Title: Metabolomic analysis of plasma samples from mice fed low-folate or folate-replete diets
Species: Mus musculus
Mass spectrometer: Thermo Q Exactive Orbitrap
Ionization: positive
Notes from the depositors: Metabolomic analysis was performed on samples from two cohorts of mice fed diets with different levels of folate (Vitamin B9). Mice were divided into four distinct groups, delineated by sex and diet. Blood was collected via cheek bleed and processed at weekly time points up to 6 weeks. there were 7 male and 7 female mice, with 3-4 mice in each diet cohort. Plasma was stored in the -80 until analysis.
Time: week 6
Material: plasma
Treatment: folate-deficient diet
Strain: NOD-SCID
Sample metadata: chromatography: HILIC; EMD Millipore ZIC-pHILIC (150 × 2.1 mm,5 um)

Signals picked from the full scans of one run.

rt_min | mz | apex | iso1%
8.94 | 853.618 | 3.9e5 | -
8.96 | 708.276 | 1.3e6 | -
8.96 | 744.584 | 1.2e6 | -
8.96 | 751.491 | 1.1e6 | -
8.96 | 336.087 | 1.1e6 | -
8.96 | 104.107 | 1.0e6 | -
8.96 | 781.961 | 1.0e6 | -
8.96 | 873.730 | 9.5e5 | -
8.96 | 758.214 | 8.8e5 | -
8.96 | 87.079 | 7.7e5 | -
8.96 | 125.000 | 7.6e5 | -
8.96 | 72.055 | 7.0e5 | -
8.96 | 111.055 | 6.1e5 | -
8.96 | 111.068 | 4.6e5 | -
8.98 | 744.630 | 1.3e6 | -
8.98 | 829.330 | 1.1e6 | -
8.98 | 714.468 | 1.1e6 | -
8.98 | 117.082 | 5.2e5 | -
8.98 | 389.179 | 5.1e5 | -
8.98 | 136.048 | 3.5e5 | -
8.99 | 318.129 | 1.1e6 | -
8.99 | 970.473 | 9.8e5 | -
8.99 | 782.831 | 8.6e5 | -
8.99 | 115.050 | 6.4e5 | -
8.99 | 362.083 | 5.1e5 | -
9.01 | 829.114 | 9.9e5 | -
9.01 | 86.060 | 9.6e5 | -
9.01 | 781.811 | 8.6e5 | -
9.01 | 803.348 | 7.4e5 | -
9.01 | 279.159 | 4.3e5 | -
9.01 | 219.047 | 4.2e5 | -
9.03 | 83.060 | 1.0e6 | -
9.03 | 787.660 | 8.4e5 | -
9.03 | 926.661 | 5.3e5 | -
9.03 | 327.140 | 3.3e5 | -
9.05 | 787.763 | 1.2e6 | -
9.05 | 781.710 | 9.3e5 | -
9.05 | 457.171 | 7.0e5 | -
9.05 | 675.137 | 4.3e5 | -
9.07 | 875.121 | 1.0e6 | -
9.07 | 743.788 | 8.1e5 | -
9.07 | 750.488 | 6.8e5 | -
9.07 | 708.087 | 6.3e5 | -
9.07 | 807.571 | 4.7e5 | -
9.07 | 131.107 | 4.6e5 | -
9.07 | 233.113 | 4.3e5 | -
9.07 | 383.217 | 3.4e5 | -
9.09 | 469.078 | 9.0e5 | -
9.09 | 229.129 | 3.3e5 | -
9.09 | 84.284 | 2.8e5 | -
9.09 | 184.045 | 2.8e5 | -
9.11 | 617.178 | 1.2e6 | -
9.11 | 744.727 | 1.0e6 | -
9.11 | 221.063 | 7.8e5 | -
9.11 | 829.171 | 6.1e5 | -
9.11 | 487.089 | 4.9e5 | -
9.11 | 186.106 | 4.3e5 | -
9.13 | 156.084 | 7.9e5 | -
9.13 | 406.079 | 6.9e5 | -
9.13 | 290.075 | 6.7e5 | -
9.13 | 708.515 | 4.5e5 | -
9.13 | 228.098 | 3.6e5 | -
9.15 | 744.537 | 1.2e6 | -
9.15 | 383.115 | 1.1e6 | -
9.15 | 219.026 | 9.1e5 | -
9.15 | 968.695 | 7.4e5 | -
9.15 | 703.573 | 6.7e5 | -
9.15 | 742.089 | 4.4e5 | -
9.17 | 750.248 | 1.2e6 | -
9.17 | 495.075 | 8.1e5 | -
9.17 | 145.050 | 7.8e5 | -
9.17 | 302.134 | 4.7e5 | -
9.17 | 143.019 | 4.5e5 | -
9.17 | 571.165 | 4.4e5 | -
9.17 | 247.129 | 3.9e5 | -
9.17 | 127.039 | 3.8e5 | -
9.19 | 249.144 | 7.5e5 | -
9.19 | 743.541 | 6.2e5 | -
9.19 | 873.429 | 5.6e5 | -
9.19 | 419.080 | 5.4e5 | -
9.19 | 875.290 | 5.0e5 | -
9.19 | 368.135 | 4.9e5 | -
9.19 | 333.098 | 3.6e5 | -
9.21 | 787.763 | 1.0e6 | -
9.21 | 750.391 | 8.7e5 | -
9.21 | 144.066 | 7.4e5 | -
9.21 | 822.959 | 6.4e5 | -
9.21 | 781.913 | 6.0e5 | -
9.21 | 676.127 | 5.7e5 | -
9.21 | 826.323 | 5.3e5 | -
9.21 | 579.151 | 4.6e5 | -
9.21 | 276.074 | 3.4e5 | -
9.21 | 482.134 | 3.0e5 | -
9.23 | 147.069 | 8.4e5 | -
9.23 | 301.074 | 7.7e5 | -
9.23 | 744.440 | 6.5e5 | -
9.23 | 323.094 | 5.2e5 | -
9.23 | 748.238 | 4.4e5 | -
9.23 | 734.567 | 3.4e5 | -
9.23 | 853.744 | 3.1e5 | -
9.24 | 750.297 | 1.1e6 | -
9.24 | 744.582 | 1.0e6 | -
9.24 | 787.862 | 8.6e5 | -
9.24 | 680.221 | 3.1e5 | -
9.26 | 331.111 | 9.5e5 | -
9.26 | 968.585 | 7.5e5 | -
9.26 | 968.360 | 6.9e5 | -
9.26 | 787.710 | 6.1e5 | -
9.26 | 744.489 | 5.9e5 | -
9.26 | 515.189 | 5.4e5 | -
9.26 | 789.616 | 4.9e5 | -
9.26 | 809.586 | 3.9e5 | -
9.28 | 132.102 | 1.2e6 | -
9.28 | 146.093 | 7.9e5 | -
9.28 | 161.092 | 4.6e5 | -
9.28 | 286.151 | 4.3e5 | -
9.28 | 100.076 | 3.3e5 | -
9.30 | 750.201 | 1.0e6 | 87
9.30 | 191.040 | 8.5e5 | -
9.30 | 822.854 | 7.2e5 | -
9.30 | 704.576 | 4.5e5 | -
9.30 | 853.433 | 4.0e5 | -
9.30 | 154.100 | 3.8e5 | -
9.30 | 385.003 | 3.7e5 | -
9.30 | 225.123 | 3.5e5 | -
9.32 | 750.441 | 9.0e5 | -
9.32 | 750.152 | 8.1e5 | -
9.32 | 835.602 | 6.8e5 | -
9.32 | 187.126 | 5.3e5 | -
9.32 | 110.027 | 5.3e5 | -
9.32 | 315.127 | 4.9e5 | -
9.32 | 744.585 | 4.2e5 | -
9.32 | 433.331 | 4.1e5 | -
9.32 | 724.788 | 3.6e5 | -
9.34 | 358.164 | 9.3e5 | -
9.34 | 177.123 | 4.7e5 | -
9.34 | 225.054 | 3.9e5 | -
9.34 | 759.109 | 3.9e5 | -
9.34 | 137.106 | 3.7e5 | -
9.36 | 147.123 | 1.1e6 | -
9.36 | 781.811 | 9.2e5 | -
9.36 | 875.233 | 6.9e5 | -
9.36 | 822.908 | 6.3e5 | -
9.36 | 797.114 | 4.5e5 | -
9.36 | 294.060 | 2.4e5 | -
9.38 | 130.011 | 1.3e6 | -
9.38 | 147.029 | 1.0e6 | -
9.38 | 293.145 | 7.7e5 | -
9.38 | 173.092 | 6.5e5 | -
9.40 | 130.090 | 8.9e5 | -
9.40 | 147.125 | 8.1e5 | -
9.40 | 522.120 | 7.4e5 | -
9.40 | 716.331 | 5.7e5 | -
9.40 | 875.458 | 4.7e5 | -
9.40 | 130.058 | 4.3e5 | -
9.40 | 135.097 | 3.3e5 | -
9.40 | 202.180 | 2.8e5 | -
9.42 | 795.057 | 4.4e5 | -
9.44 | 744.678 | 7.6e5 | -
9.44 | 693.275 | 3.5e5 | -
9.44 | 189.113 | 2.8e5 | -
9.44 | 127.021 | 2.7e5 | -
9.46 | 360.149 | 8.1e5 | -
9.46 | 108.011 | 6.6e5 | -
9.46 | 708.277 | 4.8e5 | -
9.46 | 716.463 | 4.5e5 | -
9.46 | 325.113 | 3.4e5 | -
9.46 | 338.155 | 2.8e5 | -
9.46 | 130.159 | 2.4e5 | -
9.48 | 523.048 | 1.0e6 | -
9.48 | 626.079 | 4.4e5 | -
9.48 | 180.087 | 3.2e5 | -
9.48 | 135.106 | 2.9e5 | -
9.48 | 836.610 | 2.7e5 | -
9.48 | 127.039 | 2.7e5 | -
9.50 | 251.036 | 1.2e6 | -
9.50 | 167.048 | 6.5e5 | -
9.50 | 501.066 | 4.4e5 | -
9.50 | 376.051 | 3.5e5 | -
9.50 | 116.034 | 3.3e5 | -
9.50 | 508.105 | 2.6e5 | -
9.50 | 803.290 | 2.5e5 | -
9.51 | 87.055 | 8.4e5 | -
9.51 | 716.421 | 4.7e5 | -
9.53 | 398.032 | 7.4e5 | -
9.53 | 744.728 | 5.5e5 | -
9.53 | 716.101 | 4.3e5 | -
9.53 | 381.079 | 3.5e5 | -
9.53 | 576.193 | 3.1e5 | -
9.53 | 781.711 | 2.5e5 | -
9.55 | 750.200 | 5.7e5 | -
9.55 | 710.920 | 4.1e5 | -
9.55 | 273.018 | 3.7e5 | -
9.55 | 676.173 | 2.5e5 | -
9.55 | 87.399 | 1.6e5 | -
9.57 | 295.095 | 1.1e6 | -
9.57 | 148.004 | 1.1e6 | -
9.57 | 219.134 | 5.6e5 | -
9.57 | 714.326 | 3.7e5 | -
9.57 | 420.015 | 3.4e5 | -
9.57 | 158.154 | 2.9e5 | -
9.57 | 484.106 | 2.8e5 | -
9.57 | 268.102 | 2.6e5 | -
9.59 | 101.060 | 1.0e6 | -
9.59 | 135.096 | 4.0e5 | -
9.59 | 307.026 | 3.8e5 | -
9.59 | 316.982 | 1.9e5 | -
9.59 | 290.085 | 1.7e5 | -
9.61 | 169.986 | 9.4e5 | -
9.61 | 226.116 | 5.7e5 | -
9.61 | 242.125 | 4.8e5 | -
9.61 | 234.144 | 3.2e5 | -
9.61 | 853.433 | 2.8e5 | -
9.61 | 750.685 | 2.6e5 | -
9.63 | 716.147 | 3.6e5 | -
9.63 | 708.231 | 2.8e5 | -
9.63 | 212.177 | 2.1e5 | -
9.63 | 172.060 | 1.9e5 | -
9.63 | 150.027 | 1.7e5 | -
9.63 | 170.062 | 1.5e5 | -
9.65 | 750.392 | 4.8e5 | -
9.65 | 212.053 | 3.7e5 | -
9.65 | 676.219 | 3.6e5 | -
9.65 | 875.232 | 3.4e5 | -
9.65 | 788.060 | 3.3e5 | -
9.65 | 178.059 | 2.8e5 | -
9.65 | 213.122 | 2.2e5 | -
9.65 | 203.114 | 2.2e5 | -
9.67 | 190.071 | 6.1e5 | -
9.67 | 279.159 | 3.1e5 | -
9.69 | 781.763 | 3.2e5 | -
9.69 | 168.044 | 2.9e5 | -
9.69 | 405.199 | 2.4e5 | -
9.69 | 853.558 | 2.0e5 | -
9.71 | 202.071 | 5.6e5 | -
9.71 | 261.155 | 4.0e5 | -
9.71 | 708.324 | 3.7e5 | -
9.71 | 780.550 | 2.6e5 | -
9.71 | 191.040 | 1.9e5 | -
9.73 | 716.467 | 5.0e5 | -
9.73 | 787.810 | 4.5e5 | -
9.73 | 255.134 | 2.4e5 | -
9.73 | 156.066 | 1.8e5 | -
9.73 | 128.071 | 1.6e5 | -
9.73 | 207.124 | 1.4e5 | -
9.75 | 241.079 | 9.8e5 | -
9.75 | 710.831 | 3.0e5 | -
9.75 | 750.534 | 2.9e5 | -
9.75 | 853.622 | 2.3e5 | -
9.75 | 244.079 | 1.9e5 | -
9.75 | 208.191 | 1.6e5 | -
9.75 | 186.124 | 1.6e5 | -
9.77 | 245.161 | 1.2e6 | -
9.77 | 150.014 | 5.1e5 | -
9.77 | 103.955 | 3.3e5 | -
9.77 | 873.626 | 2.5e5 | -
9.77 | 445.165 | 2.4e5 | -
9.77 | 193.095 | 2.1e5 | -
9.77 | 111.055 | 2.1e5 | -
9.77 | 170.129 | 1.7e5 | -
9.79 | 88.039 | 1.3e6 | -
9.79 | 76.039 | 1.2e6 | -
9.79 | 288.075 | 9.0e5 | -
9.79 | 212.085 | 5.0e5 | -
9.79 | 329.149 | 4.8e5 | -
9.79 | 79.043 | 3.1e5 | -
9.79 | 310.056 | 2.6e5 | -
9.79 | 150.076 | 2.5e5 | -
9.79 | 809.585 | 2.4e5 | -
9.79 | 212.014 | 2.4e5 | -
9.81 | 716.284 | 5.1e5 | -
9.81 | 212.105 | 4.3e5 | -
9.81 | 166.098 | 3.9e5 | -
9.81 | 213.094 | 3.9e5 | -
9.81 | 216.063 | 3.6e5 | -
9.81 | 599.614 | 3.3e5 | -
9.81 | 384.115 | 2.7e5 | -
9.81 | 92.046 | 2.7e5 | -
9.81 | 822.960 | 2.4e5 | -
9.81 | 157.061 | 2.4e5 | -
9.81 | 237.911 | 2.3e5 | -
9.83 | 214.099 | 5.5e5 | -
9.83 | 270.064 | 2.1e5 | -
9.83 | 238.045 | 2.1e5 | -
9.85 | 803.524 | 3.1e5 | -
9.85 | 212.081 | 2.3e5 | -
9.85 | 248.170 | 2.2e5 | -
9.87 | 750.441 | 6.7e5 | -
9.87 | 716.375 | 4.2e5 | -
9.87 | 750.152 | 3.4e5 | -
9.87 | 708.278 | 3.4e5 | -
9.87 | 420.319 | 3.0e5 | -
9.87 | 115.095 | 2.8e5 | -
9.87 | 164.091 | 2.6e5 | -
9.87 | 172.116 | 2.1e5 | -
9.89 | 74.068 | 3.5e5 | -
9.89 | 228.196 | 3.3e5 | -
9.89 | 194.118 | 3.3e5 | -
9.89 | 135.060 | 3.2e5 | -
9.89 | 192.024 | 2.4e5 | -
9.89 | 212.109 | 2.2e5 | -
9.89 | 91.075 | 2.2e5 | -
9.91 | 149.058 | 1.3e6 | -
9.91 | 803.289 | 7.8e5 | -
9.91 | 409.172 | 6.0e5 | -
9.91 | 782.779 | 4.5e5 | -
9.91 | 194.085 | 4.5e5 | -
9.91 | 743.640 | 4.3e5 | -
9.91 | 875.126 | 2.6e5 | -
9.93 | 141.066 | 1.3e6 | -
9.93 | 133.097 | 1.1e6 | -
9.93 | 130.098 | 9.6e5 | -
9.93 | 351.198 | 8.6e5 | -
9.93 | 131.047 | 6.5e5 | -
9.93 | 142.050 | 4.8e5 | -
9.93 | 158.093 | 4.6e5 | -
9.93 | 750.298 | 4.5e5 | -
9.93 | 107.065 | 4.2e5 | -
9.93 | 121.966 | 4.0e5 | -
9.93 | 155.107 | 3.5e5 | -
9.93 | 153.064 | 3.3e5 | -
9.93 | 803.113 | 3.0e5 | -
9.93 | 135.143 | 2.1e5 | -
9.95 | 177.100 | 1.1e6 | -
9.95 | 791.270 | 5.7e5 | -
9.95 | 868.679 | 3.1e5 | -
9.95 | 236.041 | 2.7e5 | -
9.95 | 743.591 | 2.3e5 | -
9.96 | 387.190 | 1.1e6 | -
9.96 | 200.103 | 8.1e5 | -
9.96 | 181.058 | 4.6e5 | -
9.96 | 676.310 | 4.4e5 | -
9.96 | 199.082 | 3.8e5 | -
9.96 | 750.200 | 3.6e5 | -
9.96 | 254.080 | 2.6e5 | -
9.96 | 271.090 | 2.1e5 | -
9.98 | 750.248 | 6.8e5 | -
9.98 | 176.109 | 6.5e5 | -
9.98 | 159.023 | 4.4e5 | -
9.98 | 685.185 | 3.9e5 | -
9.98 | 176.041 | 3.2e5 | -
9.98 | 853.370 | 3.1e5 | -
9.98 | 216.057 | 2.7e5 | -
9.98 | 111.055 | 1.7e5 | -
10.00 | 160.074 | 8.8e5 | -
10.00 | 744.584 | 5.1e5 | -
10.00 | 829.170 | 2.6e5 | -
10.00 | 365.207 | 2.5e5 | -
10.00 | 332.193 | 2.3e5 | -
10.00 | 290.269 | 1.9e5 | -
10.02 | 246.145 | 8.7e5 | -
10.02 | 168.069 | 7.0e5 | -
10.02 | 716.192 | 4.7e5 | -
10.02 | 744.726 | 4.4e5 | -
10.02 | 708.421 | 4.2e5 | -
10.04 | 750.488 | 5.2e5 | -
10.04 | 716.284 | 4.7e5 | -
10.04 | 708.230 | 4.2e5 | -
10.04 | 244.129 | 3.0e5 | -
10.06 | 172.133 | 7.9e5 | -
10.06 | 285.119 | 7.6e5 | -
10.06 | 98.060 | 5.1e5 | -
10.06 | 822.752 | 3.0e5 | -
10.06 | 74.096 | 3.0e5 | -
10.06 | 186.124 | 2.0e5 | -
10.08 | 716.238 | 4.8e5 | -
10.08 | 357.122 | 4.0e5 | -
10.08 | 744.489 | 3.6e5 | -
10.08 | 206.040 | 2.8e5 | -
10.08 | 105.954 | 1.8e5 | -
10.10 | 184.058 | 9.3e5 | -
10.10 | 134.045 | 6.7e5 | -
10.10 | 92.046 | 6.0e5 | -
10.10 | 183.019 | 5.1e5 | -
10.10 | 803.230 | 3.9e5 | -
10.12 | 803.349 | 3.4e5 | -
10.12 | 121.045 | 2.6e5 | -
10.12 | 212.109 | 2.1e5 | -
10.12 | 968.472 | 1.9e5 | -
10.12 | 829.223 | 1.7e5 | -
10.14 | 365.105 | 8.0e5 | -
10.14 | 803.408 | 4.3e5 | -
10.14 | 333.140 | 2.1e5 | -
10.14 | 158.118 | 1.5e5 | -
10.14 | 257.150 | 1.4e5 | -
10.16 | 195.003 | 4.7e5 | -
10.16 | 710.830 | 3.7e5 | -
10.16 | 98.984 | 3.2e5 | -
10.16 | 216.985 | 3.1e5 | -
10.18 | 233.915 | 1.0e6 | -
10.18 | 243.109 | 9.1e5 | -
10.18 | 235.913 | 8.5e5 | -
10.18 | 173.021 | 6.0e5 | -
10.18 | 759.303 | 4.7e5 | -
10.18 | 832.583 | 1.8e5 | -
10.18 | 248.170 | 1.6e5 | -
10.20 | 383.217 | 3.6e5 | -
10.20 | 270.101 | 2.8e5 | -
10.20 | 109.101 | 1.9e5 | -
10.22 | 104.103 | 4.0e5 | -
